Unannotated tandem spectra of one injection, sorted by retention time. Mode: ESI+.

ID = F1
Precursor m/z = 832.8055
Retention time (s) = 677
1) 533.5270;8
2) 535.5444;62
3) 559.5424;41
4) 561.5563;10
5) 575.4944;3
6) 832.8037;100

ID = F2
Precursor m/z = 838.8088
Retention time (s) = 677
1) 537.4907;6
2) 551.5016;47
3) 565.5177;100
4) 579.5300;7

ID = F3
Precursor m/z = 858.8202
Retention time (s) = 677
1) 552.4975;5
2) 559.5400;61
3) 561.5593;100
4) 578.5176;6
5) 585.5577;9
6) 587.5718;12
7) 841.7974;11

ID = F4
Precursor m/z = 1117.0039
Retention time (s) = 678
1) 423.3225;2
2) 424.3273;2
3) 549.4869;5
4) 551.4981;3
5) 561.4840;7
6) 563.5016;5
7) 565.5120;1
8) 573.4918;1
9) 575.4993;6
10) 577.5172;14
11) 587.5009;10
12) 589.5192;5
13) 601.5190;2
14) 603.5306;2
15) 615.5352;1
16) 786.6002;2
17) 804.6248;1
18) 817.7242;6
19) 829.7192;2
20) 843.7396;28
21) 845.7515;1
22) 857.7676;2
23) 871.7621;2
24) 952.8386;1
25) 1056.8953;3
26) 1099.9777;4
27) 1117.0045;100

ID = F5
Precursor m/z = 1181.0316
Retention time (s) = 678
1) 577.5203;2
2) 599.4997;14
3) 601.5168;17
4) 603.5302;12
5) 879.7448;3
6) 881.7548;50
7) 883.7686;13
8) 907.7612;4
9) 1164.0110;5
10) 1181.0331;100

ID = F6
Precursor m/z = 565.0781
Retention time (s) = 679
1) 195.0376;25
2) 268.9480;4
3) 310.9954;5
4) 329.0090;15
5) 371.0543;100
6) 565.0755;4

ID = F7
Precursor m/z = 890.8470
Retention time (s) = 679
1) 59.0635;14
2) 575.5006;22
3) 577.5149;9
4) 589.5529;15
5) 591.5630;86
6) 593.5795;100
7) 603.5278;21
8) 617.5819;60
9) 619.5966;23
10) 873.8146;12

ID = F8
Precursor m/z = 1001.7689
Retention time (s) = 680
1) 59.0637;29
2) 116.9695;6
3) 195.0362;100
4) 1001.7606;80

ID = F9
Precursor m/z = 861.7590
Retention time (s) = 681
1) 59.0632;7
2) 263.2346;1
3) 549.4851;1
4) 551.5056;6
5) 561.4814;2
6) 561.5633;2
7) 562.4852;5
8) 562.5127;1
9) 562.5707;3
10) 563.4799;1
11) 563.5045;4
12) 564.5011;6
13) 573.4741;2
14) 574.4869;2
15) 575.4987;15
16) 576.5065;2
17) 577.4811;1
18) 587.4815;3
19) 588.5084;2
20) 590.5064;1
21) 590.5385;1
22) 601.5230;2
23) 602.5287;5
24) 675.6224;2
25) 676.6187;5
26) 676.6422;4
27) 844.7496;5
28) 861.7643;100

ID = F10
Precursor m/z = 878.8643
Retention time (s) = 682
1) 551.4998;7
2) 577.5170;91
3) 578.5198;11
4) 579.5314;85
5) 604.5349;9
6) 605.5473;100

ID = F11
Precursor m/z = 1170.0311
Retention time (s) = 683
1) 253.0887;2
2) 577.5080;1
3) 578.5089;1
4) 587.5002;2
5) 588.5067;3
6) 600.5094;1
7) 601.5139;3
8) 602.5171;3
9) 603.5279;2
10) 604.5242;1
11) 604.5447;1
12) 613.5183;2
13) 614.5145;3
14) 615.5400;2
15) 616.5250;2
16) 852.7609;1
17) 869.7611;4
18) 870.7561;13
19) 871.7702;2
20) 872.7614;2
21) 872.7880;3
22) 882.7546;1
23) 895.7723;6
24) 896.7751;17
25) 898.7918;1
26) 913.7899;1
27) 1153.0188;2
28) 1170.0376;100

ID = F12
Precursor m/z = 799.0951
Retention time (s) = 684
1) 217.0184;44
2) 411.0462;75
3) 523.4719;25
4) 524.4745;94
5) 525.4780;100
6) 551.4984;11
7) 552.5041;39
8) 553.5068;55
9) 605.0755;18
10) 799.0902;7

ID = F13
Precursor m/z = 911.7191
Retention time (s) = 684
1) 564.5715;4
2) 829.7208;100
3) 911.7297;30

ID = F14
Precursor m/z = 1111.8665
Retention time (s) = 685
1) 59.0673;6
2) 116.9679;11
3) 143.1168;5
4) 195.0358;100
5) 253.0922;23
6) 253.1047;7
7) 304.9769;9
8) 812.7755;26
9) 814.7402;23
10) 829.7041;12
11) 829.7330;19
12) 831.7330;9
13) 840.7609;18
14) 853.7233;6
15) 855.7334;34
16) 866.8307;9
17) 917.8287;9
18) 965.8237;19
19) 986.7760;6
20) 1111.8545;91

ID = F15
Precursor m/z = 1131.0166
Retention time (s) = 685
1) 549.4865;3
2) 551.5013;5
3) 575.4991;18
4) 577.5156;37
5) 601.5155;14
6) 603.5311;8
7) 829.7226;3
8) 831.7380;16
9) 857.7543;41
10) 1113.9937;7
11) 1131.0182;100

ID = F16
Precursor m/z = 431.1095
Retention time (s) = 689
1) 116.9699;16
2) 134.9766;5
3) 195.0362;71
4) 237.0825;100
5) 431.1125;9

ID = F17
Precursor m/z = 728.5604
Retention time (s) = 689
1) 123.1121;3
2) 305.2818;6
3) 339.2880;53
4) 390.2742;25
5) 462.3028;4
6) 548.5360;2
7) 587.5397;16
8) 613.5258;4
9) 613.5627;7
10) 710.5269;3
11) 711.4921;2
12) 728.5536;100

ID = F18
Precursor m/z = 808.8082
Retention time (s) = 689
1) 535.4763;8
2) 535.5416;100
3) 537.4860;7
4) 549.4870;5
5) 551.4963;6
6) 563.5728;6
7) 808.8059;55

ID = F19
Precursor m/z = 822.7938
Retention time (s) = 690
1) 523.4682;9
2) 549.4847;100
3) 551.5009;51
4) 577.5164;10

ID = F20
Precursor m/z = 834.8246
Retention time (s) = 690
1) 535.5419;57
2) 537.4839;3
3) 561.4858;4
4) 561.5569;73
5) 563.5724;12
6) 575.4974;4
7) 834.8208;100

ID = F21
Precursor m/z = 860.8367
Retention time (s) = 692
1) 559.5464;4
2) 561.4827;5
3) 561.5568;46
4) 563.5033;6
5) 563.5727;52
6) 573.4840;2
7) 575.5003;4
8) 587.4991;3
9) 587.5740;30
10) 589.5143;2
11) 589.5912;10
12) 601.5170;3
13) 675.6140;3
14) 843.7345;2
15) 843.8182;3
16) 860.8347;100

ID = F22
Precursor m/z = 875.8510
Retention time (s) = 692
1) 574.4855;5
2) 575.4993;57
3) 575.5755;5
4) 576.5039;100
5) 576.5742;8
6) 577.5153;35
7) 578.5200;65
8) 601.5159;36
9) 602.5208;83
10) 603.5327;10
11) 604.5355;25
12) 690.6430;27
13) 858.7577;18

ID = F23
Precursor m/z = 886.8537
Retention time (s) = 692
1) 587.5003;4
2) 587.5705;46
3) 589.5196;6
4) 589.5889;78
5) 601.5162;5
6) 615.6058;3
7) 869.8228;10
8) 886.8505;100

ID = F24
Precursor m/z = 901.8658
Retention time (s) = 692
1) 601.5161;48
2) 602.5186;100
3) 603.5284;26
4) 604.5348;49
5) 884.7706;21

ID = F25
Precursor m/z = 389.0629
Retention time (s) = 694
1) 116.9685;34
2) 134.9785;4
3) 195.0368;100
4) 371.0511;15
5) 389.0631;7

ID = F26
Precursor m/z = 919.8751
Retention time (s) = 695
1) 59.0631;21
2) 576.5043;6
3) 603.5272;6
4) 604.5306;15
5) 613.8812;6
6) 614.8939;15
7) 618.5657;5
8) 619.5986;40
9) 620.5989;100
10) 621.6148;13
11) 622.6149;26
12) 645.6144;13
13) 646.6216;34
14) 647.6304;6
15) 648.6304;18
16) 832.5791;7
17) 902.8578;16

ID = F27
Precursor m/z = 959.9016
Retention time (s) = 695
1) 59.0633;5
2) 552.5045;1
3) 602.5269;1
4) 623.5113;2
5) 659.6015;2
6) 660.6020;3
7) 662.6126;2
8) 801.7025;1
9) 825.7938;3
10) 853.7131;2
11) 877.7259;22
12) 942.6152;1
13) 942.8470;2
14) 959.8970;100

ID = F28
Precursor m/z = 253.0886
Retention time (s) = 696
1) 59.0639;35
2) 88.9374;4
3) 116.9687;78
4) 134.9792;6
5) 195.0371;100
6) 253.0890;14

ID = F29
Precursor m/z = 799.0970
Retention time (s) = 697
1) 217.0181;59
2) 411.0467;100
3) 523.4671;14
4) 524.4736;45
5) 525.4794;57
6) 551.5071;6
7) 552.5057;21
8) 553.5084;33
9) 605.0737;29
10) 799.1075;12

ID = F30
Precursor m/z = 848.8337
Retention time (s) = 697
1) 549.4852;18
2) 549.5573;12
3) 551.5013;38
4) 575.5011;100
5) 575.5705;9
6) 577.5148;17

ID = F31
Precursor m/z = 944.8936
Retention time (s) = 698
1) 59.0630;8
2) 575.5037;8
3) 601.5186;15
4) 603.5281;4
5) 645.6178;59
6) 647.6293;100
7) 663.6216;5
8) 671.6297;23
9) 673.6408;10
10) 859.7577;4
11) 927.8606;25

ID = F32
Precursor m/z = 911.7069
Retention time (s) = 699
1) 829.7168;100

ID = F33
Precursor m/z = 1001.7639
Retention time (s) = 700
1) 116.9693;5
2) 195.0358;100
3) 601.5195;4
4) 602.5225;9
5) 702.6420;12
6) 703.6490;6
7) 704.6597;12
8) 993.8770;29
9) 1001.7674;85

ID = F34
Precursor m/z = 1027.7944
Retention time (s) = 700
1) 116.9685;8
2) 195.0356;89
3) 599.4920;4
4) 600.4996;11
5) 728.6566;4
6) 729.6656;6
7) 730.6593;4
8) 730.6816;18
9) 756.6818;6
10) 833.7520;7
11) 1010.9034;6
12) 1027.7810;100

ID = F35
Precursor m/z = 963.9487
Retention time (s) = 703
1) 549.4849;10
2) 550.4893;13
3) 577.5160;47
4) 578.5189;70
5) 605.5469;5
6) 606.5516;8
7) 661.6111;6
8) 662.6129;13
9) 663.6246;35
10) 664.6274;79
11) 689.6407;39
12) 690.6441;100
13) 691.6560;9
14) 692.6590;23
15) 718.6749;7
16) 881.7502;25

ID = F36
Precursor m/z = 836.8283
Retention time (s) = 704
1) 535.5430;6
2) 537.4880;7
3) 551.5004;5
4) 563.4979;12
5) 563.5714;100
6) 577.5179;6
7) 836.8373;58

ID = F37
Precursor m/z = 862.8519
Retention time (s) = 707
1) 561.5596;8
2) 563.5003;6
3) 563.5744;67
4) 565.5187;3
5) 575.4988;5
6) 577.5197;4
7) 589.5182;6
8) 589.5873;68
9) 591.6033;9
10) 603.5306;3
11) 845.8307;3
12) 862.8534;100

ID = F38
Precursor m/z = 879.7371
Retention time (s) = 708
1) 551.5017;1
2) 552.5057;1
3) 577.5161;11
4) 578.5190;21
5) 579.5307;10
6) 580.5345;17
7) 597.4803;1
8) 605.5469;11
9) 606.5522;23
10) 879.7366;100

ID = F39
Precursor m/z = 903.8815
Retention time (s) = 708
1) 601.5147;6
2) 602.5208;12
3) 603.5312;53
4) 604.5355;100
5) 605.5451;6
6) 606.5499;10
7) 886.7888;7

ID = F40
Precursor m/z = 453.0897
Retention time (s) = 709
1) 217.0175;44
2) 259.0629;100
3) 277.0811;5
4) 453.0841;6

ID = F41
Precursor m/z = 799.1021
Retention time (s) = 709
1) 217.0174;54
2) 393.0339;4
3) 411.0435;100
4) 524.4755;8
5) 525.4776;5
6) 552.5154;4
7) 605.0698;29
8) 799.1128;6

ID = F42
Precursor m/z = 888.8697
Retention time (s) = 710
1) 59.0630;18
2) 561.5600;7
3) 587.5721;9
4) 589.5195;39
5) 589.5907;98
6) 591.5309;17
7) 591.6086;30
8) 601.5184;17
9) 603.5358;12
10) 615.6053;13
11) 617.5384;7
12) 617.6110;10
13) 703.6414;6
14) 703.6735;5
15) 871.7849;5
16) 871.8622;5
17) 883.7657;5
18) 883.8384;6
19) 885.9211;5
20) 888.8608;100

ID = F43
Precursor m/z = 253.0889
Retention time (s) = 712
1) 59.0633;35
2) 116.9685;71
3) 134.9785;5
4) 195.0365;100
5) 253.0880;14

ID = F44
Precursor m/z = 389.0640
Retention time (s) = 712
1) 116.9683;28
2) 134.9799;5
3) 195.0359;100
4) 371.0549;23
5) 389.0684;6

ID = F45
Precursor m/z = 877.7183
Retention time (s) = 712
1) 575.4996;2
2) 576.4997;3
3) 577.5154;18
4) 578.5156;33
5) 578.5898;1
6) 580.5341;2
7) 603.5286;10
8) 604.5330;20
9) 860.7729;2
10) 877.7218;100

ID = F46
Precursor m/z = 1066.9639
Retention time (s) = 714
1) 217.0194;1
2) 571.4728;4
3) 599.4966;4
4) 599.5255;3
5) 653.5367;1
6) 681.6057;1
7) 698.3319;1
8) 729.6736;3
9) 731.6824;1
10) 743.6878;2
11) 755.6707;1
12) 767.7114;1
13) 769.6790;1
14) 769.7045;6
15) 771.7186;6
16) 795.7051;1
17) 795.7289;2
18) 799.7430;2
19) 830.6696;2
20) 830.7208;1
21) 871.7880;1
22) 872.6893;3
23) 872.7264;6
24) 872.7695;12
25) 1008.8917;2
26) 1031.9271;2
27) 1049.9290;5
28) 1066.9637;100

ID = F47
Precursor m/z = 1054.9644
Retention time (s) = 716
1) 195.0365;3
2) 573.4855;9
3) 599.5009;1
4) 601.5167;8
5) 755.6895;9
6) 757.7034;17
7) 769.7074;1
8) 783.7189;11
9) 909.9015;1
10) 1037.9371;5
11) 1054.9650;100

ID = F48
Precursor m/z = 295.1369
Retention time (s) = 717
1) 116.9685;59
2) 134.9795;6
3) 195.0365;97
4) 237.0831;100
5) 295.1382;4

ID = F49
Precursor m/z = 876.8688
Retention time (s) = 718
1) 575.5018;9
2) 576.5052;8
3) 577.5168;100
4) 578.5218;5
5) 579.5287;9
6) 602.5204;5
7) 603.5326;63
8) 605.5439;5
9) 859.7701;5

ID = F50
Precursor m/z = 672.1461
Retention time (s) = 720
1) 123.1171;2
2) 515.8016;1
3) 531.8882;1
4) 635.0945;2
5) 635.5937;1
6) 672.1456;100

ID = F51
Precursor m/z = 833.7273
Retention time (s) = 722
1) 59.0665;4
2) 535.4730;7
3) 536.4606;1
4) 548.4896;1
5) 561.4860;5
6) 562.4880;9
7) 574.4806;3
8) 648.5883;9
9) 648.6064;13
10) 745.4562;4
11) 746.4723;16
12) 773.4995;10
13) 773.5347;3
14) 774.5889;7
15) 775.5674;3
16) 775.5948;2
17) 775.6282;1
18) 816.8465;3
19) 830.9580;4
20) 833.7328;100

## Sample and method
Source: Mus musculus
Sample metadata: method: positive ion mode; health: control; genotype: db/m control; material: Sciatic Nerve
Data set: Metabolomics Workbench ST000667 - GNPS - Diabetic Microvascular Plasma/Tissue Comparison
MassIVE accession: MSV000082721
